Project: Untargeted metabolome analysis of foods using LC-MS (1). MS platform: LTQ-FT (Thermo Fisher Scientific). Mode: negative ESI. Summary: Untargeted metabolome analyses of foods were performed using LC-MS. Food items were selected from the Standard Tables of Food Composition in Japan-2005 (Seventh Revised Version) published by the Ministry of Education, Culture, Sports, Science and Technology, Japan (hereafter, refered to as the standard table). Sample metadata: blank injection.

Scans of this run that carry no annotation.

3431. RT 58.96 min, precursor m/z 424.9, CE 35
177.1   9;
181.2   5;
183.9   9;
199.1   13;
237.2   5;
287.2   20;
289.1   25;
297.1   9;
299.5   11;
326.1   60;
337.1   5;
344.0   9;
348.1   20;
353.3   14;
378.6   48;
379.3   83;
380.4   14;
381.1   54;
385.9   8;
388.6   32;
394.2   9;
397.4   28;
406.0   55;
407.2   100;
407.9   13;
411.0   10

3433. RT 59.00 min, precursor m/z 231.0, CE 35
86.9   8;
129.0   9;
133.1   8;
175.1   9;
184.9   30;
187.1   19;
188.8   16;
203.0   30;
213.0   100;
215.0   6

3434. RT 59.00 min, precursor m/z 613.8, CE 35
235.8   6;
313.3   37;
323.5   11;
326.0   27;
336.6   7;
397.0   13;
402.9   10;
411.6   20;
420.2   47;
431.2   24;
450.5   4;
475.0   10;
514.3   22;
516.2   28;
517.5   56;
549.1   10;
552.3   15;
555.6   18;
556.6   8;
557.7   25;
559.6   22;
567.2   67;
567.9   100;
569.2   34;
569.8   7;
570.6   18;
578.1   21;
591.0   8;
595.2   14;
595.9   26;
596.5   22;
605.4   18

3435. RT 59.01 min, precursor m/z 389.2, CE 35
157.1   6;
174.8   5;
205.2   8;
227.3   5;
232.7   9;
247.1   7;
275.4   5;
283.3   6;
287.3   6;
289.5   5;
293.2   30;
302.1   5;
304.2   5;
305.0   12;
319.2   12;
320.5   11;
321.2   13;
329.2   11;
331.2   4;
343.3   13;
344.7   13;
345.6   9;
353.6   17;
357.2   13;
361.1   6;
370.5   23;
371.3   100;
372.5   12;
380.2   19

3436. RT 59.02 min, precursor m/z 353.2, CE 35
253.2   4;
307.3   9;
319.3   7;
335.1   100;
337.4   24;
352.9   6

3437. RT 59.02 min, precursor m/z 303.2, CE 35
267.3   7;
285.2   100

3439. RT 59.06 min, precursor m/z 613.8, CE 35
267.0   16;
411.6   41;
457.7   23;
496.1   15;
501.3   13;
511.2   15;
515.8   10;
517.9   28;
535.2   26;
546.1   44;
547.9   14;
567.1   70;
568.1   63;
569.6   60;
570.3   62;
574.8   75;
577.9   35;
578.8   83;
583.9   84;
595.0   86;
596.1   100;
599.2   24;
604.0   95

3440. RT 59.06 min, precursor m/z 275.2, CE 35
231.0   5;
257.2   100

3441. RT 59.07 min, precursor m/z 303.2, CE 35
267.2   17;
285.2   100

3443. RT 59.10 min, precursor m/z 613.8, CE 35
213.0   14;
269.0   94;
273.1   10;
453.6   17;
455.0   58;
458.0   6;
468.5   44;
508.2   11;
521.8   14;
528.4   22;
546.2   10;
551.2   11;
556.1   10;
567.1   24;
568.3   100;
569.1   27;
570.2   44;
575.4   37;
583.0   74;
593.5   9;
595.3   73;
596.0   55

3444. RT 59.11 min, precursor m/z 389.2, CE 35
157.1   6;
171.3   12;
204.8   20;
233.2   7;
253.0   20;
261.3   12;
274.8   9;
287.5   6;
293.2   17;
304.4   20;
305.2   14;
307.2   13;
309.3   9;
329.1   6;
331.1   4;
339.2   22;
343.1   32;
344.3   25;
345.2   17;
347.0   10;
353.4   12;
355.2   6;
356.8   8;
361.6   14;
371.1   100;
380.0   19

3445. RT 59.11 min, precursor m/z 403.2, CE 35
149.2   26;
172.6   4;
212.2   21;
219.2   12;
239.1   9;
268.1   17;
287.2   10;
307.0   13;
309.4   8;
311.0   17;
329.5   4;
343.5   15;
344.6   4;
357.2   100;
359.3   53;
365.3   17;
367.3   69;
368.2   12;
369.1   10;
375.3   43;
385.1   57;
397.2   7;
403.0   15
